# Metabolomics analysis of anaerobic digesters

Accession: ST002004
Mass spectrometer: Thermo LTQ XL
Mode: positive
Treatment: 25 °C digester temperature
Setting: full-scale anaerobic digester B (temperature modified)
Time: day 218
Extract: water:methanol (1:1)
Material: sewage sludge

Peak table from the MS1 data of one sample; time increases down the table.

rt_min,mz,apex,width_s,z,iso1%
19.68,286.106,3.0e4,24,-,-
19.68,268.097,3.0e4,17,-,-
19.68,325.072,2.9e4,5,-,-
19.68,164.140,2.1e4,10,-,-
19.68,240.999,9.6e3,16,-,-
19.70,192.141,9.2e4,219,-,-
19.71,268.098,3.2e4,6,1,22
19.71,199.001,1.9e4,20,-,-
19.71,118.086,1.7e4,10,-,-
19.71,243.287,1.4e4,10,-,-
19.71,105.042,9.1e3,33,-,-
19.73,326.068,1.7e4,4,-,-
19.73,112.895,1.6e4,26,-,-
19.73,124.086,1.5e4,8,-,-
19.73,218.996,1.3e4,49,-,-
19.76,164.079,1.4e4,8,-,-
19.76,286.099,1.1e4,34,-,-
19.77,101.071,3.0e4,16,-,-
19.77,183.047,2.2e4,4,-,-
19.77,286.129,1.2e4,10,-,-
19.79,164.103,3.8e4,6,-,-
19.79,267.172,8.1e3,12,-,-
19.79,172.152,7.8e3,5,-,-
19.80,158.984,9.4e3,18,-,-
19.80,553.207,8.2e3,5,-,-
19.83,222.005,1.0e4,10,-,-
19.83,309.099,1.0e4,40,-,-
19.83,358.368,8.6e3,17,-,-
19.85,286.106,3.5e4,20,-,-
19.85,286.122,2.8e4,12,-,-
19.85,196.918,1.0e4,13,-,-
19.85,414.321,9.0e3,65,-,-
19.85,251.185,8.4e3,8,-,-
19.86,268.096,2.2e4,8,-,-
19.88,204.141,2.0e4,113,-,-
19.89,168.122,1.0e4,22,-,-
19.89,104.107,8.9e3,41,-,-
19.92,370.295,9.1e3,4,-,-
19.94,286.103,2.0e4,13,-,-
19.94,83.060,9.7e3,38,-,-
19.94,77.004,8.2e3,28,-,-
19.94,165.117,7.9e3,5,-,-
19.97,123.091,3.7e5,7,-,-
19.98,158.153,1.0e4,13,-,-
20.00,193.142,9.8e3,63,-,-
20.00,206.991,8.9e3,14,-,-
20.00,120.966,8.9e3,8,-,-
20.01,146.094,2.3e4,13,-,-
20.01,267.172,9.9e3,22,-,-
20.01,269.101,8.1e3,13,-,-
20.03,124.086,1.4e4,63,-,-
20.04,64.015,2.4e5,27,-,-
20.04,74.096,2.4e5,39,-,-
20.04,164.113,1.2e5,14,-,-
20.04,164.106,9.6e4,4,-,-
20.04,286.108,3.5e4,5,-,-
20.04,286.120,3.3e4,31,-,-
20.07,112.895,1.1e4,14,-,-
20.07,98.975,1.1e4,15,-,-
20.07,200.026,1.1e4,6,-,-
20.07,66.150,9.4e3,114,-,-
20.07,286.130,8.7e3,12,-,-
20.09,77.071,1.3e4,15,-,-
20.09,124.087,1.0e4,7,-,-
20.09,406.203,8.8e3,13,-,-
20.12,101.071,3.0e4,13,-,-
20.12,164.171,2.2e4,19,-,-
20.12,114.102,1.0e4,7,-,-
20.13,163.132,1.1e4,10,-,-
20.15,144.982,4.3e4,85,-,-
20.16,164.102,4.5e4,7,-,-
20.16,158.985,1.0e4,15,-,-
20.16,176.139,9.7e3,60,-,-
20.16,158.153,8.6e3,10,-,-
20.18,286.124,1.4e4,8,-,-
20.18,184.045,1.3e4,8,-,-
20.18,297.965,8.9e3,35,-,-
20.18,306.263,8.8e3,16,-,-
20.19,286.127,1.2e4,20,-,-
20.19,222.005,9.6e3,12,-,-
20.21,146.099,1.6e4,14,-,-
20.22,358.368,9.8e3,30,-,-
20.24,325.073,3.2e4,33,-,-
20.27,286.107,3.7e4,22,-,-
20.27,101.071,3.3e4,13,-,-
20.27,146.093,3.1e4,12,-,-
20.27,96.921,8.9e3,14,-,-
20.28,268.103,2.7e4,28,-,-
20.30,260.044,1.4e4,35,-,-
20.30,112.895,1.1e4,19,-,-
20.31,164.080,2.6e4,5,-,-
20.33,124.095,1.4e4,9,-,-
20.34,286.120,3.9e4,37,-,-
20.34,81.044,7.9e3,20,-,-
20.36,286.098,1.1e4,7,-,-
20.36,184.045,7.8e3,25,-,-
20.37,370.295,1.1e4,14,-,-
20.37,286.129,9.3e3,10,-,-
20.39,64.015,2.2e5,36,-,-
20.39,268.097,3.0e4,38,-,-
20.39,192.053,9.4e3,5,-,-
20.39,382.029,9.4e3,21,-,-
20.40,158.985,9.2e3,11,-,-
20.42,286.124,1.5e4,14,-,-
20.42,218.996,8.1e3,6,-,-
20.43,112.896,1.1e4,12,-,-
20.45,123.091,3.6e5,4,-,-
20.45,326.068,2.9e4,40,-,-
20.45,286.098,1.2e4,13,-,-
20.45,100.112,7.7e3,17,-,-
20.46,146.095,1.3e4,8,-,-
20.46,479.276,9.3e3,13,-,-
20.48,166.113,2.0e4,31,-,-
20.48,243.287,1.0e4,15,-,-
20.49,120.966,1.7e4,93,-,-
20.52,123.091,3.5e5,5,-,-
20.54,306.264,9.3e3,23,-,-
20.55,164.079,2.2e4,10,-,-
20.55,164.140,2.0e4,6,-,-
20.57,325.073,3.2e4,18,-,-
20.57,164.088,1.0e4,37,-,-
20.58,287.121,9.5e3,18,-,-
20.58,196.918,7.9e3,16,-,-
20.60,123.091,3.8e5,6,-,-
20.60,60.044,3.8e5,4,-,-
20.61,74.096,2.0e5,9,-,-
20.63,194.117,1.0e4,6,-,-
20.66,286.107,3.1e4,22,-,-
20.66,286.098,1.3e4,8,-,-
20.66,309.097,1.1e4,11,-,-
20.66,98.975,9.3e3,23,-,-
20.67,118.086,1.5e4,10,-,-
20.67,260.044,1.2e4,22,-,-
20.69,268.098,2.6e4,13,-,-
20.70,140.002,1.6e5,7,-,-
20.70,146.093,2.7e4,13,-,-
20.70,166.113,2.1e4,24,-,-
20.70,286.126,1.3e4,15,-,-
20.70,458.348,8.1e3,16,-,-
20.72,164.125,1.4e4,17,-,-
20.72,204.016,1.0e4,24,-,-
20.73,195.122,8.1e3,10,-,-
20.75,166.106,3.3e5,87,-,-
20.75,170.128,1.8e4,46,-,-
20.75,164.129,1.0e4,11,-,-
20.75,81.044,8.3e3,8,-,-
20.76,164.171,2.5e4,74,-,-
20.76,112.895,1.2e4,20,-,-
20.76,222.152,8.7e3,32,-,-
20.78,114.091,2.4e4,52,-,-
20.79,164.117,4.0e4,8,-,-
20.79,326.069,1.7e4,5,-,-
20.79,289.112,9.3e3,6,-,-
20.81,164.103,4.5e4,8,-,-
20.81,286.131,8.5e3,8,-,-
20.82,325.073,3.3e4,48,-,-
20.82,289.113,1.4e4,30,-,-
20.82,398.002,1.3e4,34,-,-
20.84,204.995,9.1e3,43,-,-
20.85,241.049,1.2e4,30,-,-
20.87,164.049,2.6e4,118,-,-
20.87,193.143,8.0e3,23,-,-
20.88,384.082,2.4e4,40,-,-
20.88,139.989,8.1e3,8,-,-
20.88,593.202,8.0e3,12,-,-
20.91,326.066,2.3e4,11,-,-
20.93,158.985,1.0e4,18,-,-
20.93,168.123,8.9e3,8,-,-
20.93,80.993,7.9e3,10,-,-
20.94,479.277,7.8e3,6,-,-
20.97,74.096,2.0e5,25,-,-
20.99,286.107,2.9e4,23,-,-
20.99,309.098,1.2e4,37,-,-
20.99,184.045,1.1e4,15,-,-
20.99,414.321,1.0e4,24,-,-
21.00,286.126,1.3e4,33,-,-
21.00,306.264,1.2e4,30,-,-
21.00,286.097,1.1e4,17,-,-
21.00,158.154,1.0e4,93,-,-
21.02,164.103,4.8e4,13,-,-
21.02,166.114,2.7e4,40,-,-
21.02,288.117,2.4e4,31,-,-
21.02,286.130,1.0e4,11,-,-
21.02,302.305,8.3e3,26,-,-
21.02,370.296,8.2e3,5,-,-
21.02,243.287,7.9e3,22,-,-
21.03,164.135,8.2e3,4,-,-
21.08,124.087,1.3e4,6,-,-
21.08,164.131,1.0e4,9,-,-
21.08,358.368,9.9e3,28,-,-
21.08,269.100,9.1e3,17,-,-
21.09,64.015,2.1e5,27,-,-
21.09,164.140,2.3e4,7,-,-
21.09,458.347,1.0e4,9,-,-
21.09,406.202,8.7e3,18,-,-
21.11,123.091,3.5e5,9,-,-
21.11,326.068,2.7e4,35,-,-
21.11,105.042,9.6e3,13,-,-
21.11,224.128,9.3e3,17,-,-
21.12,165.107,2.8e4,31,-,-
21.15,164.106,1.5e5,10,-,-
21.15,104.107,9.9e3,33,-,-
21.17,164.079,2.8e4,18,-,-
21.18,164.140,2.5e4,17,-,-
21.18,150.094,2.5e4,29,-,-
21.18,288.117,1.5e4,16,-,-
21.24,146.094,2.5e4,11,-,-
21.26,166.116,1.6e4,12,-,-
21.27,288.117,2.2e4,11,-,-
21.27,164.133,9.4e3,35,-,-
21.29,164.117,4.4e4,25,-,-
21.29,164.080,2.2e4,9,-,-
21.29,286.130,1.1e4,11,-,-
21.29,77.071,1.0e4,8,-,-
21.29,553.209,7.8e3,14,-,-
21.32,164.140,1.9e4,7,-,-
21.32,267.172,8.1e3,20,-,-
21.33,164.106,1.2e5,8,-,-
21.33,286.120,4.0e4,50,-,-
21.33,120.966,1.3e4,45,-,-
21.35,123.091,3.8e5,13,-,-
21.35,286.107,3.3e4,27,-,-
21.35,164.081,2.6e4,6,-,-
21.35,164.122,1.8e4,18,-,-
21.36,81.987,2.2e4,36,-,-
21.36,222.152,1.1e4,14,-,-
21.36,75.099,1.1e4,6,-,-
21.36,117.113,7.7e3,17,-,-
21.38,458.348,9.6e3,12,-,-
21.38,260.044,8.0e3,21,-,-
21.39,165.115,2.2e4,15,-,-
21.39,182.031,1.1e4,35,-,-
21.39,406.203,8.2e3,52,-,-
21.41,114.091,1.3e4,9,-,-
21.42,124.095,1.0e4,10,-,-
21.44,64.015,2.2e5,15,-,-
21.44,305.087,2.2e4,10,-,-
21.45,286.121,3.2e4,40,-,-
21.45,398.002,1.4e4,15,-,-
21.48,164.105,5.5e4,8,-,-
21.48,286.127,1.0e4,10,-,-
21.48,269.098,1.0e4,9,-,-
21.50,164.129,1.4e4,9,-,-
21.51,164.140,1.3e4,12,-,-
21.53,123.091,3.1e5,6,-,-
21.53,325.073,2.8e4,19,-,-
21.53,163.968,1.2e4,12,-,-
21.56,60.044,3.1e5,5,-,-
21.57,77.004,7.8e3,10,-,-
21.59,164.106,8.5e4,8,-,-
21.59,146.094,2.7e4,10,-,-
21.59,164.100,2.4e4,22,2,25
21.59,204.141,2.0e4,12,-,-
21.60,242.087,3.4e4,170,-,-
21.62,164.133,8.2e3,10,-,-
21.65,164.140,1.0e4,9,-,-
21.66,268.097,3.3e4,7,-,-
21.66,81.988,2.1e4,24,-,-
21.66,146.095,1.3e4,8,-,-
21.66,172.152,9.8e3,8,-,-
21.66,479.277,9.3e3,12,-,-
21.68,166.106,3.4e5,60,-,-
21.68,64.015,2.1e5,7,-,-
21.69,326.067,2.2e4,43,-,-
21.69,98.975,9.4e3,30,-,-
21.69,193.144,8.1e3,5,-,-
21.71,130.159,3.4e5,4,-,-
21.71,288.117,2.6e4,16,-,-
21.72,158.996,2.4e4,32,-,-
21.72,183.047,2.1e4,10,-,-
21.72,286.099,1.4e4,15,-,-
21.72,112.895,1.3e4,51,-,-
21.74,164.106,1.2e5,16,-,-
21.74,286.107,2.7e4,25,-,-
21.74,269.100,9.5e3,34,-,-
21.77,164.140,2.1e4,6,-,-
21.77,146.100,1.4e4,7,-,-
21.77,77.004,8.5e3,39,-,-
21.77,164.136,8.4e3,5,-,-
21.78,164.081,1.1e4,15,-,-
21.78,309.098,1.0e4,46,-,-
21.78,286.132,1.0e4,13,-,-
21.80,123.091,3.2e5,23,-,-
21.80,204.141,2.1e4,6,-,-
21.80,214.084,8.6e3,17,-,-
21.81,146.094,2.8e4,4,-,-
21.83,146.093,2.7e4,10,-,-
21.87,74.096,1.8e5,9,-,-
21.87,124.095,1.0e4,12,-,-
21.87,447.640,7.9e3,12,-,-
21.89,64.015,2.3e5,31,-,-
21.89,146.099,2.3e4,41,-,-
21.90,164.140,2.3e4,7,-,-
21.92,269.100,7.8e3,39,-,-
21.93,164.113,1.5e5,20,-,-
21.93,164.107,1.3e5,5,-,-
21.93,286.121,3.4e4,23,-,-
21.93,370.295,1.0e4,66,-,-
21.95,166.114,2.3e4,26,-,-
21.96,164.080,2.8e4,14,-,-
21.96,268.103,2.5e4,93,-,-
21.96,164.100,2.2e4,12,2,20
21.99,96.922,8.7e3,6,-,-
22.02,130.159,3.5e5,4,-,-
22.02,166.106,3.3e5,18,-,-
22.02,114.091,1.6e4,15,-,-
22.04,164.102,4.0e4,11,-,-
22.04,325.073,2.5e4,10,-,-
22.04,288.117,2.2e4,27,-,-
22.04,81.987,1.7e4,11,-,-
22.04,100.112,1.0e4,15,-,-
22.04,164.085,7.9e3,9,-,-
22.05,449.216,2.6e4,50,-,-
22.05,553.207,1.0e4,40,-,-
22.05,193.142,8.9e3,40,-,-
22.07,286.120,3.4e4,21,-,-
22.08,101.071,2.5e4,12,-,-
22.08,400.000,8.8e3,5,-,-
22.10,164.106,1.2e5,10,-,-
22.10,286.106,2.9e4,15,-,-
22.10,146.094,2.7e4,24,-,-
22.10,268.097,2.6e4,10,-,-
22.10,326.067,2.4e4,33,-,-
22.10,345.170,9.1e3,12,-,-
22.11,164.107,1.2e5,9,-,-
22.11,325.073,2.9e4,11,-,-
22.11,286.098,1.2e4,27,-,-
22.13,140.001,8.9e4,22,-,-
22.13,146.099,1.5e4,18,-,-
22.13,289.113,1.3e4,62,-,-
22.13,309.098,9.0e3,32,-,-
22.13,316.985,8.6e3,18,-,-
22.13,370.331,7.9e3,6,-,-
22.13,130.058,7.7e3,11,-,-
22.17,130.159,3.8e5,23,-,-
22.19,124.086,1.0e4,75,-,-
22.20,164.171,2.4e4,21,-,-
22.20,164.079,2.1e4,12,-,-
22.20,247.209,8.5e3,15,-,-
22.22,286.130,1.2e4,10,-,-
22.22,593.201,1.1e4,8,-,-
22.22,83.060,8.5e3,6,-,-
22.22,274.274,8.3e3,7,-,-
22.22,182.032,8.3e3,13,-,-
22.22,98.975,7.9e3,12,-,-
22.25,81.988,1.2e4,8,-,-
22.25,163.968,8.7e3,19,-,-
22.26,60.044,3.6e5,12,-,-
22.26,166.107,3.0e5,4,-,-
22.26,286.105,2.4e4,15,-,-
22.26,288.117,1.9e4,33,-,-
22.26,170.128,1.8e4,13,-,-
22.26,286.129,1.3e4,29,-,-
22.26,286.125,9.6e3,17,-,-
22.26,164.130,8.6e3,10,-,-
22.26,172.152,8.5e3,8,-,-
22.26,479.276,8.4e3,18,-,-
22.28,112.896,1.0e4,7,-,-
22.28,124.087,8.7e3,5,-,-
22.31,166.107,3.4e5,16,-,-
22.31,164.090,1.2e4,16,-,-
22.32,325.073,2.7e4,6,-,-
22.32,305.087,1.4e4,22,-,-
22.32,77.004,1.1e4,8,-,-
22.34,146.099,1.6e4,16,-,-
22.34,120.966,8.9e3,9,-,-
22.35,178.125,3.5e4,37,-,-
22.37,123.091,3.3e5,8,-,-
22.38,382.028,1.1e4,32,-,-
22.40,164.119,2.4e4,28,-,-
22.40,146.095,1.6e4,6,-,-
22.41,325.073,2.3e4,14,-,-
22.41,158.012,1.7e4,7,-,-
22.43,286.107,2.9e4,35,-,-
22.44,222.152,9.8e3,65,-,-
22.47,60.044,3.4e5,6,-,-
22.47,105.042,8.1e3,6,-,-
22.49,123.091,2.8e5,6,-,-
22.49,164.171,2.6e4,71,-,-
22.49,81.988,1.7e4,32,-,-
22.49,164.087,1.1e4,31,-,-
22.50,268.097,2.4e4,18,-,-
22.52,164.049,2.2e4,104,-,-
22.52,164.139,1.3e4,13,-,-
22.53,59.059,1.8e4,4,-,-
22.53,195.087,1.1e4,7,-,-
22.53,286.100,1.0e4,20,-,-
22.53,274.274,8.8e3,16,-,-
22.55,112.895,1.4e4,45,-,-
22.56,64.015,1.7e5,12,-,-
22.56,59.061,1.2e4,16,-,-
22.58,130.159,3.5e5,6,-,-
22.58,123.091,2.7e5,16,-,-
22.58,59.059,1.6e4,13,-,-
22.58,77.071,8.0e3,9,-,-
22.60,164.080,2.4e4,5,-,-
22.61,325.073,2.4e4,9,-,-
22.61,164.140,2.3e4,11,-,-
22.61,458.347,1.1e4,21,-,-
22.61,267.172,8.9e3,5,-,-
